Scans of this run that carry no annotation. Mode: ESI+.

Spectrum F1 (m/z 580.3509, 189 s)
59.0608|36
116.9701|137
134.9833|51
152.9956|14
195.0344|1000
544.4716|109
562.4920|146
580.3522|268

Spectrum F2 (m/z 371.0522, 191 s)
59.0635|183
116.9686|377
118.9856|87
195.0351|620
268.9405|75
311.0016|188
329.0025|214
353.0337|228
353.3022|57
371.0535|1000

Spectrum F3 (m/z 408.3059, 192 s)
149.0239|616
195.1230|697
221.1762|570
250.1794|728
362.3069|332
373.3028|178
391.2747|470
391.3343|455
406.2941|278
408.3045|1000

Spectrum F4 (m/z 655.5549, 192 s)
59.0626|29
337.0231|16
393.0848|22
394.0875|18
525.1821|31
526.1803|74
581.2383|45
582.2438|358
638.3053|1000
655.5569|181

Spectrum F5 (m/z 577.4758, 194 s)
232.9836|357
250.9944|49
293.0045|96
405.3741|66
449.3559|63
517.2497|1000
535.2527|51
541.4704|79
559.4648|519
577.4775|757

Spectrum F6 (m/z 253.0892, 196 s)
59.0632|361
88.9368|20
114.9521|24
116.9682|653
134.9792|63
152.9887|19
195.0354|1000
253.0891|85

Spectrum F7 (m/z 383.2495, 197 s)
221.1659|11
309.2127|13
323.2244|1000
324.2261|24
341.2368|120
383.2514|304

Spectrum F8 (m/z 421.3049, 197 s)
59.0633|1000
95.0879|18
169.0253|125
172.1380|37
339.1920|52
339.2093|52
356.1933|71
357.2089|71
358.3022|133
421.3073|855

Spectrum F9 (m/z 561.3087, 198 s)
217.0174|1000
367.2751|122
443.2662|12
501.2770|37
561.3080|249

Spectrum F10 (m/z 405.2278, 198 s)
59.0644|32
109.1006|36
323.2202|163
323.2351|163
327.3021|81
341.2296|63
345.2064|198
370.3050|53
388.3091|108
405.2290|1000

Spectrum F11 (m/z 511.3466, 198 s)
59.0633|218
104.1061|22
184.0737|54
195.0300|29
390.9599|42
451.3028|22
493.3519|47
511.3481|1000

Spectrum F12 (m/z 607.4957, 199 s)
217.0139|14
323.2248|1000
341.2362|172
367.2830|19
478.3353|21
547.1669|23
547.2379|17
549.3623|26
549.4390|17
607.4879|698

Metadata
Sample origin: Homo sapiens
Method: positive mode QTOF
Clinical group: bipolar disorder
Material: fasted plasma
Data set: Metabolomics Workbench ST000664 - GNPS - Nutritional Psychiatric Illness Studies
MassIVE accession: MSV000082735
